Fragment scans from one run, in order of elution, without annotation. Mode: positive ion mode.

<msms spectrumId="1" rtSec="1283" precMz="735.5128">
<mz>57.0705 67.0547 69.0703 71.0861 81.0702 83.0858 85.1015 86.0602 92.0392 95.0856 97.1014 109.1011 111.1165 121.1009 123.1166 125.1321 135.1164 137.1319 149.1319 151.1474 158.9639 226.9504 233.2255 239.2359 240.2389 243.9416 251.2359 313.2720 325.2720 550.4891 563.5010 564.5042 565.5035 733.5346 735.5068</mz>
<int>7 4 7 6 10 11 5 3 3 15 7 8 4 3 5 2 4 4 3 3 1 3 5 9 1 1 7 4 7 1 100 44 3 3 3</int>
</msms>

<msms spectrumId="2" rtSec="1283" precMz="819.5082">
<mz>60.0428 90.9773 92.0463 97.1223 195.0009 198.9735 216.9838 268.1163 296.2306 327.2271 463.2176 467.2042 508.1999 511.4097 515.2733 537.2532 619.6584 819.5071</mz>
<int>1 2 2 1 1 100 5 1 1 2 3 2 1 1 3 7 2 56</int>
</msms>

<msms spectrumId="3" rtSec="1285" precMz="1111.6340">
<mz>311.2571 312.2616 337.2729 773.5123 831.3925 833.4104 834.4154 857.4110 858.4211 859.4289 1109.6206 1111.6344</mz>
<int>1 1 1 2 1 14 4 5 2 1 1 100</int>
</msms>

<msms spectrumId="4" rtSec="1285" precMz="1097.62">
<mz>85.0290 97.0289 163.0591 311.2566 312.2620 337.2731 338.2769 573.4825 574.4911 575.4954 773.5128 774.5172 817.3883 819.3936 820.3966 843.3973 844.3979 845.4107 935.5673 936.5733 1097.6184</mz>
<int>1 1 1 3 1 2 1 1 1 1 1 1 1 14 4 4 1 1 2 1 100</int>
</msms>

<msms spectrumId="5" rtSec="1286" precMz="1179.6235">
<mz>363.8443 385.1867 573.2419 597.1987 619.1808 637.1958 809.4600 833.4099 834.4144 857.4077 858.4104 897.4099 1111.6343 1112.6356 1113.6450</mz>
<int>1 2 1 2 3 1 3 9 3 5 2 2 100 65 21</int>
</msms>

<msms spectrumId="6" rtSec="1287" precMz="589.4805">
<mz>57.0706 67.0546 69.0703 81.0702 83.0859 85.0286 91.0392 95.0857 97.0284 97.1012 107.0852 109.1012 111.1169 121.1011 123.1167 133.1008 135.1164 137.1320 147.1164 149.1320 163.1475 219.2102 237.2206 243.2098 261.2202 262.2233 311.2566 312.2601 317.2463 335.2564 336.2606 337.2723 571.4692 572.4720 573.4839 589.4890</mz>
<int>9 15 15 36 20 13 14 39 11 18 11 33 10 23 23 10 21 12 9 16 11 10 11 9 44 9 100 19 11 44 9 13 27 15 8 27</int>
</msms>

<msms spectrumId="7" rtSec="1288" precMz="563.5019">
<mz>81.0702 83.0859 95.0857 109.1011 226.0586 261.0607 270.0665 298.0804 307.0847 311.2564 316.1525 328.1522 335.0638 335.1593 344.1650 344.6663 356.1657 357.1713 365.1703 365.6727 377.1704 380.1760 395.1810 395.6823 416.1864 424.1828 424.6853 425.1911 425.6927 426.1941 437.0938 437.1911 437.6927 438.1980 438.7013 563.5005</mz>
<int>3 2 4 2 3 2 18 2 15 2 4 3 2 3 10 3 5 2 15 5 2 2 7 2 3 6 3 100 31 7 3 54 24 29 2 2</int>
</msms>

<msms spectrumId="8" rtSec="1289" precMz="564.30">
<mz>81.0701 87.0443 95.0857 198.0458 226.0588 261.0616 270.0665 307.0849 316.1522 328.1514 335.0628 335.1597 344.1653 344.6667 356.1654 356.6679 357.1726 365.1705 365.6721 377.1701 380.1750 395.1808 395.6829 416.1864 424.1841 424.6859 425.1912 425.6928 426.1941 426.6956 437.0935 437.1912 437.6929 438.1976 438.7001 439.2008</mz>
<int>2 2 3 2 4 2 20 18 5 2 3 4 12 4 6 2 2 16 4 2 2 9 3 3 7 3 100 44 11 2 2 51 26 38 14 3</int>
</msms>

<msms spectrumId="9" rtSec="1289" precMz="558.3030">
<mz>219.0508 263.0586 300.0766 311.2568 317.1776 337.1573 337.2016 337.6587 349.1562 349.6574 350.1643 350.6659 357.6709 358.1632 358.6644 362.8847 417.1726 418.1836 418.6851 419.1861 419.6873 420.1816 423.0794 430.1832 430.6852 431.1905 431.6924 432.1931 469.3170 476.2690 476.7702 477.2763 477.7777 478.2784 516.3550 558.3010</mz>
<int>2 9 8 3 4 20 5 6 6 2 9 3 3 11 4 3 5 100 47 15 4 2 3 35 18 48 22 7 4 9 6 14 9 3 5 2</int>
</msms>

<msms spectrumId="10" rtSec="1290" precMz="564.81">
<mz>198.0461 226.0589 247.0643 261.0609 270.0665 298.0797 307.0847 316.1519 328.1506 335.0638 335.1592 344.1652 344.6667 356.1652 356.6669 357.1715 365.1703 365.6718 366.1735 389.1806 395.1810 395.6833 416.1859 424.1831 424.6859 425.1910 425.6927 426.1939 426.6955 427.1893 437.0937 437.1910 437.6927 438.1977 438.6999 439.2004</mz>
<int>2 3 2 2 18 2 19 5 2 2 4 12 5 5 2 3 15 5 3 2 7 3 3 6 2 100 45 14 3 2 2 52 22 40 16 5</int>
</msms>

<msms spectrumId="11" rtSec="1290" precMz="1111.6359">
<mz>86.8636 92.0393 425.1958 472.0196 727.9598 755.9987 833.4089 834.4158 857.4127 1111.6346</mz>
<int>1 3 5 1 1 1 15 5 4 100</int>
</msms>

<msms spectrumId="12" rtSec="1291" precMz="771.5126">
<mz>69.0703 86.0968 92.0394 99.0339 120.0809 195.0021 270.0665 313.2705 327.7916 365.1713 395.1809 420.7808 425.1917 425.6936 437.1925 437.6934 438.1971 438.6974 447.1791 449.1967 514.2205 577.5182 717.4359 752.0959</mz>
<int>4 5 9 4 3 100 16 12 3 4 5 3 65 43 28 15 20 4 4 5 5 7 5 4</int>
</msms>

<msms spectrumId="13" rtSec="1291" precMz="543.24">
<mz>214.9162 232.9270 250.9376 255.9422 272.9572 273.9536 275.1157 298.1309 305.0713 323.0816 362.8839 367.0721 380.8938 385.0824 388.8433 408.0949 408.3213 416.8376 418.1836 426.3342 434.8479 451.8300 452.3461 454.3638 460.8358 470.3557 472.3772 479.1976 497.2084 498.2111 499.3648 500.3683 501.3709 502.2120 502.3720 503.3583</mz>
<int>6 42 30 9 9 8 17 5 6 8 8 9 6 21 11 5 9 14 9 7 6 8 13 15 6 5 9 11 17 6 9 100 33 5 6 17</int>
</msms>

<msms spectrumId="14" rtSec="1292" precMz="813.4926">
<mz>88.0932 92.0469 228.9781 313.2738 321.2077 325.2716 339.2215 339.2877 340.2920 362.2337 457.2010 461.1946 475.2110 476.2128 493.2218 531.2303 549.2494 581.8943 585.8756 717.4346 757.4630 758.4699 773.4592 813.4931</mz>
<int>6 11 6 29 23 11 43 100 10 8 7 9 99 11 9 8 10 6 6 23 12 7 59 62</int>
</msms>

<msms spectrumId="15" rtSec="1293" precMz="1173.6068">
<mz>86.0966 118.9205 267.0779 293.0528 316.0691 335.0627 377.0703 437.0923 455.1086 511.2534 512.2621 529.2703 535.2550 539.1235 595.1471 613.1617 613.2785 614.1661 631.1724 632.1736 673.3027 697.3049 849.3643 867.3842 868.3849 873.3726 891.3876 892.3815 1077.3105 1128.5891</mz>
<int>7 5 5 11 7 55 7 51 8 24 6 8 26 6 7 50 8 11 100 19 32 33 18 69 27 9 46 24 6 10</int>
</msms>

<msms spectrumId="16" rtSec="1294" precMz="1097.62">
<mz>266.7500 285.7256 431.1849 727.3345 732.2628 739.1924 802.5983 819.3928 1097.6195</mz>
<int>3 3 4 4 4 4 4 8 100</int>
</msms>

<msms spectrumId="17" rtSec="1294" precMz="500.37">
<mz>84.9598 204.9323 214.9161 232.9271 250.9375 255.9428 273.9533 362.8850 380.8949 382.8464 395.8574 400.8475 407.3176 408.3217 409.8549 410.3536 410.8450 411.8435 412.3555 418.8688 421.3345 422.3456 423.3051 425.3272 426.3290 437.3286 439.3429 448.3438 451.3434 452.3449 453.3585 454.3643 469.3564 471.3689 472.3747 500.3678</mz>
<int>9 7 15 100 72 31 20 15 9 6 10 8 33 8 18 10 9 6 6 7 11 7 17 30 8 11 14 7 29 10 33 9 11 15 6 43</int>
</msms>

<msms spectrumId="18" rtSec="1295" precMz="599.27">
<mz>232.9271 250.9375 255.9431 273.9536 274.0342 319.0500 344.8738 362.8842 364.1272 377.1345 380.8949 385.9000 392.1415 404.1400 405.1491 437.1569 437.6583 446.1621 446.6637 449.1559 449.6572 450.1643 450.6654 458.1633 458.6641 459.1697 459.6693 474.8311 492.8436 513.8037 515.8622 576.2687 576.7704 577.2755 577.7776 578.2772</mz>
<int>32 23 10 4 8 9 4 15 5 8 11 4 17 8 8 36 14 18 9 14 7 17 6 9 4 12 4 17 11 6 4 76 56 100 55 9</int>
</msms>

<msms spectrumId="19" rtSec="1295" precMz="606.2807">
<mz>104.1069 232.9274 250.9379 255.9424 273.9534 275.0408 298.0446 326.0580 335.0638 371.1351 383.1346 386.1406 398.1396 414.1547 428.1534 444.1659 444.2259 444.6675 453.1700 453.6715 454.1750 456.1651 456.6658 457.1712 457.6729 465.1711 465.6716 466.1770 466.6784 478.8047 496.8192 583.2770 583.7786 584.2823 584.7843 585.2841</mz>
<int>7 27 19 7 5 5 6 24 10 6 5 9 8 5 6 46 8 21 54 23 7 22 14 20 8 31 16 22 8 7 23 100 75 87 42 8</int>
</msms>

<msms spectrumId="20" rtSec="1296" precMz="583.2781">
<mz>204.9322 214.9160 232.9271 250.9374 255.9427 273.9537 282.9034 300.9135 344.8749 362.8839 367.0729 380.8956 385.0811 385.9009 412.8599 430.8713 453.1705 461.1863 466.8200 468.8221 474.8348 479.1972 483.7971 489.7999 492.4732 492.8470 497.2069 498.2089 502.2143 514.7867 515.7915 515.8625 520.2228 537.2178 581.2758 583.2787</mz>
<int>10 17 100 70 28 19 36 19 15 41 8 28 29 15 16 9 11 11 10 9 59 63 9 8 8 34 95 11 20 14 9 18 17 8 82 21</int>
</msms>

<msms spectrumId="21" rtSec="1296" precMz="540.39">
<mz>214.9161 232.9271 250.9375 255.9433 273.9539 362.8840 380.8950 385.9016 407.3172 408.3201 421.3322 423.3065 424.3093 425.3283 426.3330 437.3283 439.3437 440.3465 448.3465 451.3438 452.3479 453.3590 454.3622 469.3540 471.3702 472.3738 479.3364 494.3856 497.3495 498.3525 499.3645 500.3679 501.3699 540.3894</mz>
<int>1 8 5 2 1 4 3 1 8 2 4 3 1 5 2 2 4 2 1 11 3 14 4 3 7 2 2 2 2 1 100 33 2 2</int>
</msms>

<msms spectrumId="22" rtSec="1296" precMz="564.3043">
<mz>232.9270 250.9373 261.0600 270.0664 279.0717 307.0846 316.1501 335.0638 335.1602 344.1648 344.6660 356.1646 365.1705 365.6732 395.1800 395.6822 416.1849 424.1834 424.6849 425.1910 425.6926 426.1935 426.6938 437.0938 437.1910 437.6926 438.1976 438.6996 439.1986 468.8233 478.8087 496.8180</mz>
<int>5 4 1 12 2 6 2 1 2 5 1 2 6 2 4 1 2 6 3 100 43 11 2 3 45 22 33 12 2 1 1 4</int>
</msms>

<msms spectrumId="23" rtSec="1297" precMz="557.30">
<mz>214.9155 232.9271 250.9374 255.9424 263.0587 300.0764 317.1770 337.1573 337.6584 344.8731 349.1568 350.1644 358.1630 358.6647 362.8841 380.8948 385.9003 403.9113 417.1747 418.1833 418.6849 419.1861 430.1832 430.6851 431.1905 431.6925 457.8322 466.8362 474.8316 475.8380 476.2694 476.7707 477.2757 477.7766 492.8416 516.3547</mz>
<int>4 19 14 3 8 6 4 17 7 9 7 10 10 3 39 26 6 3 5 100 36 8 33 16 42 16 4 5 18 4 10 5 13 5 12 7</int>
</msms>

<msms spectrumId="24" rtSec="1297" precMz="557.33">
<mz>191.0383 214.9164 219.0511 232.9270 250.9374 255.9430 263.0586 273.9533 300.0770 311.2562 317.1769 337.1573 337.6590 344.8738 349.1569 350.1650 358.1625 358.6639 362.8841 363.8898 380.8947 385.8998 403.9115 417.1760 418.1833 418.6850 419.1864 430.1833 430.6849 431.1905 431.6920 474.8307 476.2683 477.2759 492.8402 516.3536</mz>
<int>4 8 5 43 30 6 14 4 22 5 8 33 12 15 10 13 22 7 55 4 39 9 5 5 100 41 10 43 19 54 19 9 5 8 4 8</int>
</msms>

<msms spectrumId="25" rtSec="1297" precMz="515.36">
<mz>84.9600 92.0396 204.9321 214.9158 232.9271 233.9303 250.9375 254.9298 255.9428 273.9532 282.9041 296.9691 335.1146 344.8730 353.1248 356.9080 362.8839 363.8863 377.1287 380.8946 385.8991 387.1508 398.8320 401.8575 403.8585 403.9106 405.1625 416.8441 426.8242 427.8320 430.1844 430.8354 444.8389 451.1471 474.8281 513.4128</mz>
<int>7 3 6 14 100 3 80 2 20 13 2 2 7 9 15 5 45 2 6 31 11 3 6 2 2 4 2 10 7 2 3 2 8 3 2 2</int>
</msms>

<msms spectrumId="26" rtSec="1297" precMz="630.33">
<mz>70.0657 84.9601 86.0964 115.0862 214.9162 232.9271 250.9376 255.9425 273.9545 311.2570 362.8843 380.8947 490.7980 537.3112 538.3116 539.3163 553.3043 554.3122 555.3220 556.3250 557.3284 570.3080 578.3402 583.3167 584.3205 585.3184 601.3250 624.3417</mz>
<int>1 1 2 1 2 18 15 7 3 1 2 2 1 27 9 1 2 1 100 34 7 1 6 48 18 4 5 1</int>
</msms>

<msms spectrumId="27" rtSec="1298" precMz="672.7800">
<mz>232.9270 250.9376 255.9428 354.0971 361.1055 362.8832 442.1312 451.0236 454.1324 463.1989 463.6994 464.2019 464.7061 469.0302 472.1424 474.8327 484.1437 485.1468 492.8434 518.7933 530.2298 558.7431 572.2355 572.7446 573.2452 573.7598 602.2502 602.7520 603.2537 603.7520 604.2501 604.7531 605.2458 609.1549 609.3707 626.2571</mz>
<int>100 63 25 14 9 21 19 19 22 50 30 23 16 31 22 39 28 9 27 22 19 8 16 16 18 9 78 70 25 26 16 9 9 10 15 9</int>
</msms>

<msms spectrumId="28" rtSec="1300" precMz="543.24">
<mz>84.9599 204.9323 214.9171 232.9271 250.9376 255.9429 272.9576 273.9538 275.1151 362.8856 367.0712 380.8946 385.0828 388.8433 406.8524 408.3224 416.8390 417.1579 426.3285 434.8519 451.8287 452.3461 452.8248 454.3618 455.3617 460.8333 463.3355 472.3711 478.1935 479.1939 497.2068 499.3624 500.3681 501.3709 502.3717 503.3571</mz>
<int>6 5 7 63 51 19 6 9 11 7 5 6 14 18 5 5 20 5 9 9 12 13 6 11 5 9 5 6 5 6 14 9 100 37 8 18</int>
</msms>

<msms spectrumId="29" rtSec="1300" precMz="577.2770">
<mz>84.9600 89.0598 133.0856 177.1119 204.9323 205.1051 214.9162 232.9272 250.9377 250.9640 255.9430 273.9540 296.9694 344.8733 362.8844 380.8951 384.8879 385.8984 418.1833 437.1926 437.6957 438.1976 438.6971 474.8295 475.8157 476.7997 478.1337 495.7944 504.8048 513.1109 513.8044 516.3086 522.8083 525.3079 575.4078 577.2755</mz>
<int>6 5 7 4 7 6 15 100 73 2 27 15 6 5 21 16 3 7 7 48 23 9 5 7 3 3 4 10 9 5 12 5 5 7 5 7</int>
</msms>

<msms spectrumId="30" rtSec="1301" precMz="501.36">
<mz>84.9597 204.9331 214.9165 232.9272 250.9377 254.9293 255.9432 273.9537 362.8849 380.8932 382.8445 386.8526 395.8574 400.8509 401.8495 407.3163 408.3220 409.8545 410.3530 410.8505 412.8452 418.8613 419.3588 421.3631 421.8454 423.3042 425.3258 426.3315 433.1878 437.3278 451.3459 452.3463 453.3581 454.3624 471.3689 499.3648</mz>
<int>9 6 12 100 68 5 26 20 9 6 6 6 8 11 6 19 8 17 12 10 6 8 7 5 8 10 16 8 6 6 13 6 14 10 7 53</int>
</msms>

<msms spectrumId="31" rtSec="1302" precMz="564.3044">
<mz>232.9271 250.9377 255.9429 270.0665 279.0713 307.0849 316.1522 335.0635 344.1653 344.6671 356.1642 365.1707 365.6730 395.1810 395.6830 416.1865 424.1840 424.6857 425.1914 425.6929 426.1941 426.6952 437.0938 437.1914 437.6930 438.1981 438.7003 439.1988 450.8123 468.8233 478.8075 496.8188 514.8303 564.3049</mz>
<int>5 3 1 13 1 6 2 1 4 2 1 7 2 4 2 2 6 3 100 44 11 2 2 46 21 33 14 2 1 2 2 6 1 2</int>
</msms>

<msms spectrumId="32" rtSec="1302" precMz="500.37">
<mz>84.9595 204.9324 214.9160 232.9271 236.9199 250.9377 255.9429 273.9532 362.8845 380.8948 386.8514 395.8611 400.8446 407.3173 408.3215 409.8551 410.3511 415.1758 418.8601 419.3563 421.3352 421.3595 421.8405 423.3071 424.3185 424.8376 425.3265 437.3275 439.3441 451.3440 452.3492 453.3583 454.3627 469.3522 471.3702 500.3680</mz>
<int>9 7 12 100 5 69 27 19 8 5 7 8 8 20 7 13 10 5 5 7 6 6 5 15 6 5 27 7 10 21 7 22 7 9 12 43</int>
</msms>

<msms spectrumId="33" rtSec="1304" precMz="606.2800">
<mz>104.1069 232.9269 250.9375 326.0580 335.0624 368.1303 383.1345 384.1425 386.1417 428.1516 444.1664 444.2266 444.6674 445.2340 453.1701 453.6713 456.1650 456.6693 457.1706 465.1708 465.6702 466.1770 466.6778 468.8214 478.8095 496.8195 497.8213 515.7907 517.7894 519.8328 576.2715 583.2764 583.7778 584.2826 584.7850 585.2837</mz>
<int>12 28 19 20 10 6 7 6 7 7 46 7 15 6 51 18 24 12 15 26 15 24 7 11 13 38 6 8 6 8 7 100 67 81 40 10</int>
</msms>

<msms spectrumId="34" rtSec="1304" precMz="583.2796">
<mz>84.9600 214.9171 232.9272 250.9379 255.9423 273.9540 282.9037 300.9144 344.8749 362.8844 380.8944 385.0820 385.9004 412.8620 430.8715 466.8188 468.8167 474.8323 479.1976 483.7984 488.7751 492.8442 494.8027 497.2079 502.1321 502.2130 506.7904 513.8057 514.7978 515.7952 515.8658 520.2234 537.2211 581.2770 581.3652 583.2805</mz>
<int>12 17 100 59 23 16 47 23 12 57 39 13 13 16 10 18 12 87 47 9 7 69 7 81 8 17 7 11 6 14 20 13 6 98 7 28</int>
</msms>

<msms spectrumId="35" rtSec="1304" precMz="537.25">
<mz>84.9600 104.1070 107.9666 167.0548 184.0727 204.9319 214.9164 232.9272 236.9204 250.9376 255.9429 273.9527 282.9035 299.0605 300.0598 300.9130 301.0586 415.0367 421.3316 426.3357 430.8195 435.3406 437.3279 439.3443 440.3358 443.1587 448.8295 450.3251 450.8278 451.3434 457.8308 466.8356 467.3397 479.3382 497.3497 537.2501</mz>
<int>8 13 3 6 33 6 14 98 3 71 28 16 10 22 6 3 6 4 19 7 4 3 6 32 4 3 6 11 6 14 10 13 16 31 50 100</int>
</msms>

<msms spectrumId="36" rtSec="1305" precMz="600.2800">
<mz>232.9270 250.9376 255.9433 273.9547 274.0340 319.0498 362.8846 365.1360 377.1357 380.8956 392.1407 404.1429 405.1484 437.1571 437.6585 446.1628 446.6636 449.1559 449.6590 450.1636 450.6664 457.6683 458.1631 459.1700 459.6712 474.8295 492.8397 495.7917 504.7952 513.8093 576.2689 576.7712 577.2755 577.7769 578.2773 578.7780</mz>
<int>51 34 12 7 9 10 10 6 9 8 21 9 12 43 18 19 7 13 8 16 8 7 7 13 7 10 6 8 9 10 68 49 100 57 30 9</int>
</msms>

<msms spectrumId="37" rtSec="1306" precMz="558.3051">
<mz>214.9158 232.9271 250.9374 255.9429 263.0581 300.0771 337.1574 337.6586 344.8732 349.1574 350.1653 358.1628 358.6646 362.8843 380.8948 385.9002 403.9108 417.1744 418.1835 418.6850 419.1862 419.6859 430.1834 430.6850 431.1906 431.6926 432.1933 466.8353 474.8311 476.2686 476.7705 477.2753 477.7778 492.8420 515.8597 516.3553</mz>
<int>4 26 18 5 9 8 21 7 11 6 7 11 5 46 33 10 4 4 100 42 15 4 34 16 46 22 7 4 20 7 6 14 6 14 4 9</int>
</msms>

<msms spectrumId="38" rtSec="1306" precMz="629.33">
<mz>69.0703 84.9600 86.0963 115.0864 134.8713 161.0208 214.9161 232.9270 250.9374 255.9431 290.9348 375.2870 380.8931 488.7968 490.8045 491.2508 528.7867 532.7741 537.3099 538.3124 552.2845 555.3228 556.3251 569.3019 578.3359 583.3176 584.3199 594.5212 601.3252 601.5775</mz>
<int>1 2 2 3 1 2 2 19 15 2 2 2 2 2 2 2 2 2 29 8 2 100 26 2 3 51 18 2 3 2</int>
</msms>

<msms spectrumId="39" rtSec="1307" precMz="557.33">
<mz>214.9157 219.0508 232.9270 250.9375 255.9431 263.0589 273.9536 300.0768 317.1778 337.1576 337.6589 344.8736 346.1613 349.1572 350.1645 350.6664 358.1631 358.6644 362.8842 363.8883 380.8947 385.8998 403.9107 417.1740 418.1833 418.6853 419.1863 430.1834 430.6844 431.1905 431.6919 474.8299 476.2686 477.2767 492.8397 516.3541</mz>
<int>10 5 55 37 13 13 7 23 6 33 11 19 5 11 14 5 23 7 76 6 52 19 8 6 100 40 9 37 18 52 20 12 5 8 7 10</int>
</msms>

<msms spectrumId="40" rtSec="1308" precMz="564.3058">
<mz>232.9269 250.9376 255.9433 270.0664 279.0717 307.0849 316.1519 335.1584 344.1652 344.6684 350.8919 356.1661 365.1703 365.6723 395.1808 395.6839 416.1857 424.1843 424.6859 425.1913 425.6930 426.1943 426.6932 437.0938 437.1912 437.6928 438.1979 438.7003 439.1985 450.8128 468.8258 478.8077 496.8185 514.8305 519.8353 564.3035</mz>
<int>5 4 1 11 1 6 2 1 5 1 1 2 7 3 4 2 1 5 2 100 40 10 2 3 44 22 33 12 2 2 3 4 10 2 2 1</int>
</msms>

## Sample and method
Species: Nostoc punctiforme
Mass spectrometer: Q Exactive
Preparation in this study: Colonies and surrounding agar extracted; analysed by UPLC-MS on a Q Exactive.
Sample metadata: extract: agar surrounding colonies; genotype: pks2 knockout; strain: ATCC 29133 (PCC 73102)
Dataset: Nostoc punctiforme ATCC 29133
MassIVE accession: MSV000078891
